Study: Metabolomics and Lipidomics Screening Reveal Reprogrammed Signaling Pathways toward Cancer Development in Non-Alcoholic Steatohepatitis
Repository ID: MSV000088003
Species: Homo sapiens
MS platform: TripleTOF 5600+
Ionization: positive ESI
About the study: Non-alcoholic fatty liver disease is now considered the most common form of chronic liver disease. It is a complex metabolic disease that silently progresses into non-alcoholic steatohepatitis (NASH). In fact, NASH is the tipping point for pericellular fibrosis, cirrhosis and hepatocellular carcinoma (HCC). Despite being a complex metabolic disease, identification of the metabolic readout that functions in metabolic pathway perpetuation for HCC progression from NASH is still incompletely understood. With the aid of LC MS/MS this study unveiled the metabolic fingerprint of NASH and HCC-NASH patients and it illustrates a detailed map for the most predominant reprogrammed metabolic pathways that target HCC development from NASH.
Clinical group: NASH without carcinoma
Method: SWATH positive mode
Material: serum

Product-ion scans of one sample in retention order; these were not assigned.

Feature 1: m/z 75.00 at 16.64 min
72.081 4
72.045 2
70.066 12
69.045 22
66.037 2
63.028 1
62.931 2
61.040 13
60.080 6
60.049 12
59.050 100
58.066 4
58.028 2
56.049 3
53.039 4
53.002 11
51.024 3
50.016 2

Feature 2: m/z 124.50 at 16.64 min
122.093 11
121.027 13
119.087 6
118.085 100
115.050 8
114.091 8
108.080 6
93.032 8
91.051 14
77.038 9
73.065 13
72.081 10
65.038 24
61.034 7
59.072 11
59.048 31
58.065 60
55.053 7

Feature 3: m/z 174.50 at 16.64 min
170.093 22
163.038 19
162.112 19
158.154 100
153.135 18
152.144 17
149.023 68
135.110 20
135.044 44
133.065 22
131.081 17
130.079 18
107.079 17
107.051 18
105.068 17
102.091 23
91.054 23
73.064 28

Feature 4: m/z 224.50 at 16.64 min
220.185 26
219.178 19
217.110 26
214.089 20
207.169 25
205.160 82
203.065 26
173.082 27
165.055 24
159.066 30
149.025 100
119.050 65
93.071 19
91.055 24
77.039 20
73.066 21
69.071 20
55.055 18

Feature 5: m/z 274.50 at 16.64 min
272.320 3
271.318 23
270.315 100
265.263 4
264.270 7
263.202 4
258.110 5
256.301 11
253.266 4
252.268 12
251.197 3
205.086 11
201.048 4
158.189 7
150.027 16
149.023 96
121.028 4
57.070 5

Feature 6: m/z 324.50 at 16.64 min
322.270 8
320.293 9
317.112 12
314.341 11
313.239 4
312.326 9
304.303 7
300.290 10
285.207 5
284.289 5
283.282 38
283.187 5
282.279 100
275.203 4
265.266 6
264.269 5
252.269 10
112.895 7

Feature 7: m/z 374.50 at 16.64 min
372.310 100
371.330 6
365.288 9
359.219 7
358.285 11
357.279 36
349.220 6
341.093 6
339.272 7
313.238 7
237.111 45
195.126 7
149.023 17
133.101 6
129.052 7
120.050 7
119.049 53
85.028 12

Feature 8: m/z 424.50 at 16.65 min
421.296 21
416.162 17
415.255 23
415.151 47
410.322 23
410.216 19
409.251 18
409.136 19
407.220 43
405.188 22
403.263 37
375.294 21
359.299 25
358.290 28
357.280 100
237.115 17
147.080 20
112.895 19

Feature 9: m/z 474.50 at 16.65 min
465.320 8
464.315 19
459.258 6
447.128 5
446.125 6
445.121 11
429.093 14
369.124 7
341.020 21
338.280 7
337.276 32
221.085 6
185.077 8
184.076 100
147.067 7
125.002 7
104.108 43
86.097 6

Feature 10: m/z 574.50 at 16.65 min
569.332 6
568.337 15
566.320 9
561.297 9
560.296 25
559.300 45
558.295 100
556.190 4
555.186 10
523.224 13
520.343 6
507.245 3
501.222 6
500.226 14
499.223 42
337.271 5
184.074 14
162.957 11

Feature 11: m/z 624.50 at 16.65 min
622.199 20
617.176 43
616.173 100
614.172 16
613.189 21
612.177 37
611.181 48
610.186 78
607.294 16
606.286 48
604.287 19
603.292 40
559.299 25
558.296 85
499.220 17
361.267 36
356.068 23
355.068 71

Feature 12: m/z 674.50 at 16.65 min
666.389 28
660.259 32
660.149 49
659.262 68
654.135 36
617.178 50
616.173 100
582.292 40
559.299 30
558.297 97
499.225 26
431.089 26
429.087 53
355.068 36
341.013 43
300.287 89
282.278 86
184.073 30

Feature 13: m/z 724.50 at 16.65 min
719.322 7
713.379 7
711.462 9
710.434 8
709.420 10
705.580 18
705.143 9
704.572 56
703.574 100
702.120 7
701.386 8
683.469 7
655.127 10
582.296 12
560.299 7
559.303 14
558.292 38
184.073 78

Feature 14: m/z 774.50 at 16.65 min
766.439 17
762.518 17
761.588 63
761.242 23
760.590 100
760.233 39
759.575 18
759.241 56
758.571 42
758.209 29
756.583 55
755.429 18
560.306 21
559.300 27
558.293 89
542.323 19
395.129 31
184.075 69

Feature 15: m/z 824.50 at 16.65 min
820.525 16
818.583 14
816.515 19
811.593 17
810.609 26
809.968 12
808.583 15
807.581 28
806.577 65
583.294 16
582.297 24
559.302 27
558.300 100
542.323 38
520.285 19
518.339 11
499.234 18
184.073 25

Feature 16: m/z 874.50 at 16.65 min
870.415 13
867.990 9
863.414 14
862.429 19
861.408 12
860.310 9
857.513 12
857.362 13
851.973 14
616.183 13
583.305 9
582.289 18
560.293 16
559.295 44
558.291 100
543.322 10
542.319 40
499.215 12

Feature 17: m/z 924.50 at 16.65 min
920.543 8
915.958 8
910.498 10
905.465 8
904.355 8
900.559 8
584.316 8
583.292 8
582.298 19
566.320 12
560.304 13
559.297 25
558.295 100
547.270 8
546.281 8
544.335 19
543.320 9
542.316 28

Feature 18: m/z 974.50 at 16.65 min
965.461 7
965.228 11
956.875 8
956.630 14
956.162 9
955.469 8
951.976 9
852.302 7
828.250 7
692.369 11
616.195 15
582.299 23
559.297 29
558.297 100
542.314 11
520.339 9
520.285 8
499.223 14

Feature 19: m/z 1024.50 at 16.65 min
1020.539 11
1016.668 11
1015.605 9
1010.872 10
1005.661 12
1002.648 11
1001.652 14
915.971 9
697.222 10
662.440 9
583.289 11
582.293 27
560.300 11
559.301 28
558.294 100
542.324 10
520.335 28
499.223 10

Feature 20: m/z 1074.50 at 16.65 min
1067.702 14
1066.636 16
1065.669 14
1064.680 36
1063.819 17
1063.670 54
1062.659 33
1062.337 18
1061.670 23
1059.995 16
1055.829 17
582.299 18
560.304 22
559.305 21
558.297 100
542.325 22
521.336 17
520.334 36

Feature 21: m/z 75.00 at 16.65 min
72.042 2
70.064 5
69.044 22
65.039 3
61.031 13
60.078 3
60.046 10
59.049 100
58.066 3
56.050 3
55.053 1
53.041 3
53.001 11
51.022 1
50.014 1

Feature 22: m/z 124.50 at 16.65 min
122.091 8
121.031 11
119.090 10
119.056 9
118.085 100
109.065 9
109.006 6
91.054 7
77.037 9
73.065 21
72.080 9
70.063 7
65.038 16
61.028 6
59.071 24
59.048 29
58.064 59
55.055 7

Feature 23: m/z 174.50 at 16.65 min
171.151 11
170.099 18
164.132 13
162.113 16
159.157 12
158.155 100
157.090 12
156.085 12
152.143 12
149.025 56
135.045 26
133.066 23
117.069 16
107.049 10
105.071 15
102.092 14
93.073 13
73.064 13

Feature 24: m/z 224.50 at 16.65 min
222.117 27
220.185 25
217.110 28
214.253 18
206.163 17
205.159 58
193.156 18
177.053 24
165.057 33
159.063 38
149.024 100
133.097 17
131.097 17
119.050 47
93.069 30
91.053 25
77.039 19
55.054 19

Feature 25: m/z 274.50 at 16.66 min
272.320 3
271.319 14
270.317 78
266.156 2
265.270 3
264.268 6
258.112 2
256.298 10
253.270 3
252.269 8
205.087 6
201.048 2
158.191 6
150.028 11
149.024 100
121.028 3
69.070 2
57.070 5

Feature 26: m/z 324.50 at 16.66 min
322.272 8
320.297 8
316.284 6
315.211 6
314.338 8
312.324 11
302.295 5
300.289 11
293.213 12
284.283 6
283.281 44
282.277 100
281.249 6
264.267 11
252.271 13
149.060 7
112.894 8
69.069 5

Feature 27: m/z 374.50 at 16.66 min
372.312 100
371.216 8
371.096 8
366.296 6
365.292 10
358.284 8
357.279 28
355.073 6
351.211 6
313.237 13
237.112 27
199.928 5
197.083 6
149.023 20
147.066 5
129.055 7
119.049 42
85.029 17

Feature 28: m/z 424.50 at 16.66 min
422.271 14
419.219 14
415.273 13
415.158 36
411.346 12
410.335 19
409.281 13
409.212 16
408.294 14
408.228 19
407.224 36
404.269 14
404.155 13
403.244 29
403.149 13
358.285 27
357.282 100
147.081 12

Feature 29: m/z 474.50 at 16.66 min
464.310 21
459.260 7
447.119 5
446.124 8
445.115 12
429.087 11
342.019 7
341.016 21
338.275 6
337.274 31
299.260 6
207.033 5
185.076 6
184.074 100
147.066 7
125.001 9
104.108 40
86.096 6

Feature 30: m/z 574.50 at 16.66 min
569.340 4
568.341 13
567.327 3
566.320 10
561.288 5
560.294 25
559.298 44
558.294 100
555.186 9
524.229 4
523.223 12
520.343 3
501.225 6
500.225 13
499.223 38
337.278 3
184.074 13
162.956 11

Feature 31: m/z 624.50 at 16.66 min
622.188 22
617.171 49
616.175 100
613.186 22
612.178 57
611.180 56
610.184 95
608.284 19
606.297 51
603.290 38
560.293 17
559.298 26
558.294 81
544.331 16
499.219 17
361.273 35
356.070 19
355.069 68

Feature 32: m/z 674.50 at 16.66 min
674.504 35
672.144 30
661.277 33
660.270 53
660.160 38
659.260 76
655.339 29
654.134 41
616.182 71
584.294 30
582.296 44
559.299 34
558.296 96
523.226 38
430.094 37
429.092 46
300.291 100
282.279 52

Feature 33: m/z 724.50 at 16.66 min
714.350 8
713.370 7
710.399 7
708.166 7
705.595 14
704.581 53
704.489 7
703.577 100
703.395 7
702.363 9
682.458 8
660.150 11
582.311 17
560.299 7
559.299 10
558.302 37
499.225 10
184.075 72

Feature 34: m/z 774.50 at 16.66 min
770.299 17
768.476 15
766.386 17
762.430 16
761.587 18
760.591 66
760.219 24
759.235 35
758.560 29
758.228 37
757.556 20
756.543 32
582.282 16
559.305 27
558.294 100
520.269 16
395.128 20
184.074 70

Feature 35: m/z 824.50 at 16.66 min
820.519 16
819.370 15
816.519 21
813.457 14
811.601 38
810.586 28
808.575 29
807.565 60
806.555 66
805.582 16
803.286 17
582.291 21
560.296 15
559.297 24
558.291 100
542.326 40
520.321 14
184.074 22

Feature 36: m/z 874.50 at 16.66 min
868.455 11
865.402 10
863.419 19
862.500 19
855.419 10
732.357 10
616.181 9
582.294 25
566.326 11
560.295 17
559.299 47
558.293 100
543.326 13
542.320 47
520.275 11
518.324 10
504.309 9
499.218 17

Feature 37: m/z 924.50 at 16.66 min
922.009 17
917.952 13
916.500 15
914.532 19
908.388 18
901.490 16
768.341 13
694.393 14
616.158 21
583.313 19
582.303 33
560.313 17
559.307 25
558.296 100
546.290 14
542.314 36
521.333 16
499.230 15

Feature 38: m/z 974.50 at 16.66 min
969.408 11
964.481 9
962.061 12
960.563 9
958.162 13
957.563 17
955.647 15
954.572 10
708.361 11
696.384 14
694.377 11
582.297 22
560.293 12
559.304 24
558.298 100
542.325 12
523.230 11
499.227 10

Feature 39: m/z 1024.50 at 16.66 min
1021.863 10
1015.886 13
1014.642 13
1012.036 16
1008.535 25
1008.085 14
1006.387 18
1004.628 12
1002.630 19
616.161 12
582.301 36
560.301 11
559.300 38
558.296 100
542.328 15
520.329 29
518.318 10
504.292 13

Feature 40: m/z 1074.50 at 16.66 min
1074.511 37
1071.315 17
1070.843 33
1066.624 20
1065.655 28
1064.647 47
1063.873 19
1063.677 86
1062.651 26
1061.656 52
1054.932 19
1052.610 35
584.300 17
583.309 17
582.290 40
559.295 32
558.295 100
542.315 26

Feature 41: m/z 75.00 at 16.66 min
73.065 2
70.065 7
70.043 2
69.045 23
65.038 2
61.039 4
61.030 15
60.077 5
60.054 6
59.049 100
58.063 3
57.987 3
57.057 3
56.051 2
55.053 4
53.037 6
53.000 10
51.019 2

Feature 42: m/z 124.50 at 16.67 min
122.093 8
121.031 15
120.081 8
119.089 11
118.086 100
114.090 15
93.055 6
91.053 9
80.048 8
77.040 7
73.065 20
72.080 6
70.064 7
65.038 16
59.072 17
59.048 37
58.064 73
58.028 8

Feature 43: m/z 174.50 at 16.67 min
172.105 20
170.095 17
162.113 30
158.156 100
156.081 18
151.117 19
149.024 61
135.116 21
135.044 71
133.068 29
121.028 24
112.899 19
107.050 18
105.072 22
102.093 21
93.071 18
89.061 17
57.070 17

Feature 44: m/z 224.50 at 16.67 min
221.155 18
220.182 30
219.175 20
217.103 34
207.160 25
205.159 57
165.054 31
163.073 19
159.066 22
155.071 22
149.024 100
129.070 19
121.029 18
119.049 47
93.069 16
91.053 28
77.038 19
73.065 20

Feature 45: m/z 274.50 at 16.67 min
271.319 14
270.316 72
266.158 2
264.270 5
263.206 2
256.301 8
255.185 2
254.265 2
253.264 4
252.269 8
251.201 3
205.086 6
201.047 3
158.192 5
150.027 10
149.024 100
121.029 4
57.070 4

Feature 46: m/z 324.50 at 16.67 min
322.271 7
321.135 5
320.295 12
318.291 6
316.279 6
314.344 8
312.322 9
300.288 9
285.205 6
283.282 34
283.172 9
282.280 100
264.268 10
252.268 10
214.250 5
149.059 10
131.079 5
112.894 5

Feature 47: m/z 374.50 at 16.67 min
372.314 100
365.289 7
361.236 4
359.199 4
358.289 6
357.279 23
349.270 4
349.207 3
327.256 3
313.241 6
301.218 4
257.194 4
237.115 20
199.926 4
149.025 10
133.100 3
119.050 27
85.029 13

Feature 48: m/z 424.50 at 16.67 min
422.277 8
416.312 8
415.259 12
415.156 17
410.326 15
409.278 11
409.143 7
408.229 11
407.217 19
403.251 15
403.150 9
401.226 6
375.288 14
358.280 23
357.280 100
339.268 8
147.079 8
112.895 8

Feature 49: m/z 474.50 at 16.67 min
465.315 8
464.312 21
461.265 6
459.249 7
459.177 6
453.232 6
446.120 10
445.120 15
429.093 9
369.122 6
341.020 17
337.275 27
295.104 6
221.084 5
185.075 7
184.074 100
125.000 7
104.106 39

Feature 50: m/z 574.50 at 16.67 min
569.338 5
568.340 12
567.320 4
566.321 9
561.299 8
560.296 20
559.298 43
558.295 100
555.184 9
524.228 4
523.223 14
520.338 4
501.224 6
500.229 13
499.224 41
337.279 4
184.074 12
162.956 11

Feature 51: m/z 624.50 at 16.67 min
622.195 29
617.180 39
616.177 100
613.191 16
612.184 36
611.184 62
610.191 96
606.299 32
603.297 35
559.307 16
558.297 66
542.331 17
535.170 18
499.230 16
361.275 33
357.071 15
355.075 60
221.088 16

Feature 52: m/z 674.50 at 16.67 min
672.428 26
667.408 31
660.263 26
660.148 43
659.264 99
654.125 28
617.179 56
616.184 100
582.296 58
559.301 27
558.302 84
470.577 29
430.094 34
429.096 73
355.077 29
300.290 64
282.281 67
184.075 28

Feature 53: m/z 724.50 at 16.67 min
720.568 6
720.462 7
709.378 9
706.550 6
705.582 14
704.572 47
703.576 100
701.329 7
682.453 7
660.146 6
655.130 6
582.298 17
559.301 12
558.299 32
499.221 6
431.270 8
395.133 6
184.073 62

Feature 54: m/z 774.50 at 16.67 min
768.485 31
761.579 43
760.589 97
759.567 39
759.225 47
758.572 33
758.221 59
757.574 30
757.320 27
756.559 39
754.447 26
616.190 32
582.282 26
559.291 29
558.295 100
499.223 27
395.120 32
184.071 94

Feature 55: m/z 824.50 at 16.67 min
820.506 19
818.530 21
815.444 17
815.347 14
811.603 14
810.601 16
808.552 23
807.584 28
806.576 59
804.570 18
804.432 13
793.423 15
582.294 20
560.306 14
559.302 26
558.293 100
542.319 40
184.071 31

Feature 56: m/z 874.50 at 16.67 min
871.428 13
869.948 8
869.501 12
866.453 9
864.493 9
861.421 7
857.469 10
852.580 9
583.301 14
582.297 20
566.324 9
560.304 15
559.300 23
558.299 100
543.327 14
542.323 36
520.349 11
499.216 12

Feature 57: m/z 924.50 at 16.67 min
922.015 16
918.517 13
913.999 9
910.365 9
909.521 16
908.255 14
907.284 9
905.453 9
903.404 9
902.151 9
826.259 9
583.308 12
582.303 30
560.308 9
559.304 20
558.303 100
543.339 13
542.321 35

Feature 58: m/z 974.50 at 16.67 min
968.506 8
966.905 14
954.539 18
953.458 21
951.455 11
660.148 8
616.179 9
606.309 9
583.310 10
582.303 31
566.331 12
560.298 21
559.303 29
558.295 100
542.333 7
520.341 8
520.302 7
499.218 8

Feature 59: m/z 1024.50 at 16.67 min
1017.692 18
1015.838 21
1014.466 25
1012.522 14
1007.901 30
1006.205 14
1004.042 18
1001.663 23
1001.290 14
582.300 43
560.312 15
559.302 48
558.295 100
534.287 15
521.343 17
520.339 21
499.222 18
416.211 15

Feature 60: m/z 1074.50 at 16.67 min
1071.408 16
1064.669 37
1063.670 40
1062.666 21
1061.664 29
1059.609 19
1054.662 18
1053.626 14
1051.715 16
1051.333 16
582.307 32
560.294 21
559.304 31
558.295 100
546.272 19
544.340 21
520.348 18
520.281 22

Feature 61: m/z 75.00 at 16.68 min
71.073 2
70.064 8
69.046 21
65.037 3
61.038 21
60.082 4
60.052 13
59.050 100
58.041 8
57.035 4
55.055 4
55.014 3
53.040 4
53.004 21
51.020 5

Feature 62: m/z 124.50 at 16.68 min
122.097 7
121.028 9
120.086 9
118.087 100
114.093 10
109.012 8
108.079 7
93.055 8
91.059 7
79.055 12
77.041 9
73.066 16
72.083 6
65.040 16
61.067 7
59.074 20
59.050 24
58.066 63

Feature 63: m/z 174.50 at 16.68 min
171.153 19
163.042 15
162.123 31
158.154 100
158.099 25
157.092 16
152.146 22
149.024 82
136.047 17
135.105 24
135.045 52
123.119 14
115.054 16
107.051 29
105.071 19
91.055 16
69.070 21
65.040 17

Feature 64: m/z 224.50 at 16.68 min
222.111 18
217.110 32
205.160 63
195.137 16
185.148 19
177.054 21
165.056 37
159.069 30
149.025 100
129.063 20
119.049 42
112.895 17
111.117 17
109.103 17
95.087 18
93.070 18
91.054 17
69.072 16

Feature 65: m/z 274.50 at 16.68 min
271.318 20
270.314 80
264.268 7
263.198 3
256.298 10
253.269 4
252.268 9
251.200 3
249.184 3
205.085 6
203.095 3
161.095 2
158.188 6
150.025 13
149.022 100
133.090 3
121.027 3
57.070 4

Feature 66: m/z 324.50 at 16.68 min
321.126 7
320.296 13
317.118 7
314.342 12
312.325 15
309.212 6
304.307 6
301.296 7
300.291 6
293.210 6
285.198 9
283.284 38
282.281 100
264.267 9
252.270 13
149.062 10
133.093 5
112.897 7

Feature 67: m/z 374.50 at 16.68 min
372.313 100
371.229 5
369.145 3
366.300 7
365.293 8
361.236 3
358.283 13
357.282 39
357.166 4
355.229 4
341.092 4
339.273 4
313.239 6
237.113 13
149.024 10
135.117 3
119.050 24
85.028 14

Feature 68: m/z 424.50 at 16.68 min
419.263 4
416.300 7
415.273 8
415.147 6
411.329 6
410.331 21
403.251 6
376.290 6
375.291 13
358.282 34
357.281 100
339.272 9
247.171 5
215.180 5
185.119 4
149.024 4
147.081 4
135.118 6

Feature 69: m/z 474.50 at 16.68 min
472.284 7
466.339 7
465.317 9
464.312 36
462.259 7
454.263 7
453.227 9
446.118 7
445.118 17
433.256 7
430.085 8
429.089 12
342.021 8
341.019 18
337.275 31
184.073 100
125.000 8
104.107 46

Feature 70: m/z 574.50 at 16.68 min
569.334 6
568.337 12
568.269 4
567.324 3
566.320 9
561.291 8
560.294 20
559.298 39
558.292 100
555.182 10
524.221 5
523.221 12
520.336 4
501.217 7
500.225 12
499.222 36
184.073 12
162.956 10

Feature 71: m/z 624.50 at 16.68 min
622.189 18
617.171 23
616.176 100
613.183 15
612.178 44
611.180 50
610.182 79
606.287 32
603.294 19
559.299 14
558.293 60
557.159 14
544.330 17
499.222 14
361.275 24
356.073 18
355.071 46
221.085 15

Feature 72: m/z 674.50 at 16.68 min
671.282 36
666.386 39
661.254 31
659.260 63
654.134 38
638.158 30
617.179 49
616.182 77
582.302 45
559.294 30
558.298 100
430.096 32
429.092 54
355.064 37
341.020 38
300.290 96
282.280 69
184.073 29

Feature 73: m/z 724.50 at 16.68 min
721.280 9
718.373 8
712.427 13
710.117 7
707.349 7
705.579 20
704.576 56
703.576 100
682.460 11
655.139 9
600.483 7
582.300 14
560.295 9
559.298 9
558.288 32
520.303 8
185.073 9
184.074 87

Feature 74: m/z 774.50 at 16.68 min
772.574 20
768.547 22
768.340 20
765.317 16
762.589 15
761.591 22
760.581 100
760.215 24
759.239 19
758.220 46
756.539 19
754.422 22
582.299 16
559.302 21
558.297 69
499.211 12
397.125 15
184.073 71
